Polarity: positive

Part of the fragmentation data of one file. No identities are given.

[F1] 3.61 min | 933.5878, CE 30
912.5745:72 921.5635:50 924.0755:48 924.3301:64 924.5756:64 924.8312:64 926.9084:81 927.2463:75 927.5842:46 928.5753:89 928.8274:132 929.0787:157 929.3907:74 929.5775:143 929.7726:101 929.9809:81 930.1837:71 933.5826:999

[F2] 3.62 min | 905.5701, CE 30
846.7261:32 883.5439:56 884.5408:45 896.0625:51 896.3082:53 896.5551:107 899.2219:74 899.5583:53 899.8901:46 900.5612:81 900.8092:132 901.0610:182 901.3121:69 901.5640:66 901.7576:62 901.9632:79 902.1600:51 905.5618:999

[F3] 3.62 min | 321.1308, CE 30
303.4947:10 321.1305:999

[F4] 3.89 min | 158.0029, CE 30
78.9974:95 97.0077:311 106.9919:177 125.0022:999 134.9719:49

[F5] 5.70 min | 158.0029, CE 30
57.0706:50 78.9976:86 97.0080:299 102.0918:184 106.9923:178 125.0026:999 134.9724:42

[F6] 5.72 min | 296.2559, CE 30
68.9616:23 68.9970:24 102.9649:25 131.8692:26 142.8580:24 148.1622:29 175.1508:25 296.2558:999

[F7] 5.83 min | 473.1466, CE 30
209.2030:31 409.1452:37 409.1745:472 428.4470:19 473.1458:999

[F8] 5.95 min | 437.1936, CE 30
68.0847:11 68.9593:11 71.9116:12 103.9337:11 157.1106:11 209.2011:15 229.2768:12 252.9346:12 437.1932:999

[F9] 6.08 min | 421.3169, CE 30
57.0705:41 292.2014:40 293.1852:41 302.1858:82 376.2589:999 421.3168:142

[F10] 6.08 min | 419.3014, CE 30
57.0705:52 292.2014:40 293.1853:59 302.1858:90 376.2590:999

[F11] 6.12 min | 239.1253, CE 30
52.9004:84 67.9450:78 74.9978:78 89.0602:225 110.0419:78 188.8508:89 193.9613:92 209.2015:108 227.0383:90 239.1249:999

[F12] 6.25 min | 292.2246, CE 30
209.2086:16 219.7753:14 223.8907:13 275.8513:13 292.2243:999

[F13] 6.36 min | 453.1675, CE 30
68.9618:24 84.9766:24 114.0029:22 116.8937:22 127.0420:26 238.0932:24 243.1763:25 453.1665:999

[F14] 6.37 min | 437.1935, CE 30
303.1200:33 437.1930:999

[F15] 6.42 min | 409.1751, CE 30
52.9039:10 61.0826:11 84.0376:10 105.8581:10 107.9495:10 125.9048:9 209.2006:18 259.1685:11 295.1315:11 313.3251:11 362.2288:11 409.1747:999

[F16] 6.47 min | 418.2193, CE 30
119.0859:999 120.0892:936 121.0925:262 122.0958:41 418.2202:62

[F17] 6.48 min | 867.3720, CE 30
303.4975:46 453.1676:999

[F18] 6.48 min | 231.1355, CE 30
58.9120:165 84.9602:302 160.1749:150 195.2089:166 210.9212:183 231.1356:999

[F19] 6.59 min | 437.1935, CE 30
303.1198:19 437.1931:999

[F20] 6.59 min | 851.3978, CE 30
437.1931:999

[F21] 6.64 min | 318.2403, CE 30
68.9845:30 135.1611:29 146.0307:30 219.8135:34 289.0286:32 318.2399:999

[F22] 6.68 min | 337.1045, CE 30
110.9461:53 119.8458:56 265.3139:55 337.1042:999

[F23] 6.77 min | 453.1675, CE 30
170.9785:8 195.7955:8 453.1670:999

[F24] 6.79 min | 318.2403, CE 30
206.1153:18 209.2037:19 257.9579:12 318.2398:999

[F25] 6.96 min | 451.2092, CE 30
50.1335:39 51.6508:15 53.0127:13 56.5906:14 107.7549:14 131.4069:15 138.2010:18 169.2223:14 187.6638:14 225.5643:16 226.6874:16 303.3667:14 303.4961:21 321.4189:15 451.2089:999

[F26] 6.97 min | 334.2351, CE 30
56.9915:68 147.0469:78 194.1153:137 302.1087:66 302.7090:77 316.2236:69 334.2346:999

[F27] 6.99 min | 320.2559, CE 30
80.0649:9 189.8811:8 196.0687:8 320.2556:999

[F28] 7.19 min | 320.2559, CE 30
106.0168:20 133.8579:20 243.2901:22 271.1345:23 320.2555:999

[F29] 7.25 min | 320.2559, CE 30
80.0623:11 320.2557:999

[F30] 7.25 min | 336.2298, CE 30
59.9830:130 61.9681:116 209.2034:164 234.1466:659 336.2295:999

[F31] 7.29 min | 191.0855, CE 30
68.9671:13 165.0699:14 191.0855:999

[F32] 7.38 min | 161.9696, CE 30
72.9935:236 90.0747:190 116.9721:382 133.9744:445 134.0631:227 134.0679:999 156.9936:229

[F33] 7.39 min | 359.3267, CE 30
77.0910:194 79.8827:219 79.9447:240 90.0775:225 209.2060:288 228.8374:210 248.8091:202 280.2645:999 280.2796:242 332.8598:251

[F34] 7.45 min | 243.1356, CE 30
66.0922:30 83.9977:30 112.8921:29 133.8456:39 148.1242:30 156.8154:35 184.8897:34 201.1166:35 243.1354:999

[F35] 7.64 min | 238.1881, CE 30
124.0523:11 125.0553:8 215.0106:5 238.1882:999

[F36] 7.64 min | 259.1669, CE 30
71.8850:104 99.0325:101 111.1172:206 183.0703:96 213.1486:235 225.8859:139 235.8703:129 259.1671:999

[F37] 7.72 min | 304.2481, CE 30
50.0032:350 63.0561:474 67.9958:388 71.9334:433 104.0956:390 113.0599:999 139.0628:400 152.8587:353 159.0040:424 226.8926:799 235.8282:418 255.8642:469 267.7002:448 284.7535:475

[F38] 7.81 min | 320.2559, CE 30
57.9925:15 66.0530:16 69.9074:14 70.9875:16 167.1721:16 249.3052:17 266.1979:24 316.6952:16 320.2557:999

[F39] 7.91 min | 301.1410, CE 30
155.8854:39 199.2195:39 202.0581:38 209.2011:69 209.2108:46 301.1409:999

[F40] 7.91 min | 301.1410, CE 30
53.0085:34 113.9308:36 123.9331:32 128.0709:40 130.8394:32 223.2229:38 289.7654:38 301.1409:999

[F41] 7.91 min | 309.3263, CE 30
52.9822:6 60.9400:5 90.9772:6 230.1987:5 309.3259:999

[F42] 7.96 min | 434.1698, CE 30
76.0474:997 77.0927:762 146.9077:940 209.1989:971 209.2087:999 257.1828:770 272.6998:753

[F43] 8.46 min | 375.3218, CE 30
55.9159:750 60.0105:723 88.0052:645 90.8889:716 109.1015:813 173.1170:999 245.0584:719 275.8368:770 351.7201:670 368.7735:689

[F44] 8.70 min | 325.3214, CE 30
56.0877:398 75.0520:396 111.1319:444 136.0730:475 147.9624:431 184.8895:999 228.0081:489 278.8512:675 282.9182:462

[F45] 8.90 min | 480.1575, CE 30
79.9920:245 85.9665:243 111.9019:265 114.9101:233 146.0399:256 147.9807:258 210.2304:243 223.0632:904 225.0428:844 278.2292:294 297.0811:381 299.0430:245 299.0615:999 332.7009:254 367.1825:249

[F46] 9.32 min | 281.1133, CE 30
59.0374:745 59.9566:319 72.0450:334 95.0905:312 97.1019:314 112.0760:352 126.0917:999 220.2688:352

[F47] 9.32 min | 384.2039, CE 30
157.0159:99 159.9903:107 170.0112:120 172.0269:91 174.0063:719 176.0214:124 181.0524:75 184.0270:485 188.0219:999 195.0677:81 198.0429:320 202.0375:597 209.0831:77 216.0529:79 226.0737:67 240.0897:79 296.1520:106 338.1989:709

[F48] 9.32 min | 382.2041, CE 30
72.9378:212 89.9643:187 90.9482:79 107.9746:50 113.9640:42 128.9635:85 131.9744:45 146.9738:113 173.9847:44 352.1933:220 354.2090:999 382.2039:748

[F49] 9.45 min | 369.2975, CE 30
53.0783:26 58.0762:22 71.9415:25 83.9916:24 130.8458:26 138.9580:22 158.8593:27 179.0700:25 192.9693:24 205.7605:26 209.2034:45 369.2975:999

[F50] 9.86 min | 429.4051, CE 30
66.0092:132 72.0569:117 108.8484:130 113.9201:120 114.9563:122 209.2042:213 238.9254:130 244.0145:184 256.8748:134 338.3412:999

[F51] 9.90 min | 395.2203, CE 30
116.9720:224 131.0000:170 143.0002:141 145.0158:129 173.0106:352 174.9900:410 177.0057:336 180.1744:112 181.0517:131 187.0264:150 189.0055:504 191.0215:168 197.2009:203 331.1771:680 349.1877:999 367.1991:316 372.2037:233 377.3515:233

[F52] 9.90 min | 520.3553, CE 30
71.9534:253 85.0409:274 151.8985:252 226.0886:244 251.0468:578 294.7247:273 363.1714:999 397.7276:276 475.2955:394 520.3511:599

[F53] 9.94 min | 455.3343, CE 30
51.9496:39 53.9029:30 59.0153:32 110.9247:32 111.1219:39 124.0448:34 126.0413:34 195.2111:36 215.1826:38 283.0101:38 306.8956:42 455.3338:999

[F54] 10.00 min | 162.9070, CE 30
57.0706:235 81.0350:133 105.0338:290 109.9872:134 121.0649:999 134.9625:213 155.8474:141

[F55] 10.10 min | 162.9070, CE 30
54.0769:134 57.0705:312 105.0338:317 121.0649:999 126.1035:150 134.9620:258

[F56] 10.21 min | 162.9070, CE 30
51.9754:169 57.0707:220 66.0700:177 69.0900:175 73.9648:180 88.0940:202 105.0339:336 121.0571:230 121.0652:999 130.0626:196 142.0440:188

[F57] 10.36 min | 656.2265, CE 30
76.9422:710 177.9038:620 179.0664:610 284.1422:606 292.9315:641 338.1606:690 371.1012:999 421.4647:632 463.6691:661

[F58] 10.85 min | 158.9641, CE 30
70.0294:46 72.0451:396 90.9772:999 114.0553:156 131.0857:48

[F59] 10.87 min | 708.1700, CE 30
269.0533:43 304.1410:46 327.0776:56 337.8907:36 383.1406:122 411.2551:41 433.5207:45 439.2022:161 495.2653:352 543.0886:43 551.3265:82 607.3897:150 663.4536:404 688.9050:42 708.1696:999

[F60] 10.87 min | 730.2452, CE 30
76.9400:739 93.0560:672 208.8450:702 219.1332:755 231.1708:708 258.2763:999 264.0038:721 269.9512:777 298.7733:748 414.1622:749 452.6807:821 645.8402:800

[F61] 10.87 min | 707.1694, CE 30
52.0009:14 58.9695:13 96.0392:14 157.1909:14 170.1654:15 208.2172:17 262.9975:14 300.0643:14 326.3049:15 356.2248:17 413.7959:17 453.9361:16 601.1682:18 707.1688:999

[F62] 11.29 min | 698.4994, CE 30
119.0857:999 653.4412:230 698.4976:97

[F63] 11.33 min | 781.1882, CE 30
54.9040:30 127.8944:27 142.1303:29 167.7979:35 271.1490:34 289.8632:32 307.3510:28 363.3041:32 781.1880:999

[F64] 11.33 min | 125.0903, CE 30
74.0367:76 84.0451:134 108.9275:84 125.0905:999

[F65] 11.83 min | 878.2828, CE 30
65.9773:98 66.5727:93 73.3645:96 104.3211:104 127.4772:121 132.7627:109 152.3386:100 164.7755:106 233.5861:132 239.9658:105 247.4771:119 269.6693:110 303.4945:999 816.2083:118

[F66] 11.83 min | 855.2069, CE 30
69.9731:45 76.0818:39 129.9913:40 163.9635:39 166.9204:47 173.0104:40 509.3038:49 719.2262:47 855.2072:999

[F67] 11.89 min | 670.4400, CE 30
57.0707:55 61.9713:41 105.9572:42 141.8909:53 249.1343:46 296.7538:55 345.0686:168 382.4514:49 401.1311:369 457.1932:392 510.2449:63 513.2571:682 569.3183:192 611.2446:45 625.3818:999 670.4395:267

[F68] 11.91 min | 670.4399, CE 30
57.0706:219 125.0475:163 146.1843:165 182.0949:173 197.8769:167 217.8275:156 230.8520:172 293.7460:157 295.3192:177 345.0682:195 392.1368:160 401.1299:551 457.1932:551 513.2573:839 566.1434:158 569.3190:482 625.3841:999 670.4371:217

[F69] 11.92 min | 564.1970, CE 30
60.9438:944 122.0242:906 257.7391:885 278.7603:999 292.7322:911 353.2472:898 387.4048:916 404.2662:913 436.2733:952 500.8509:903
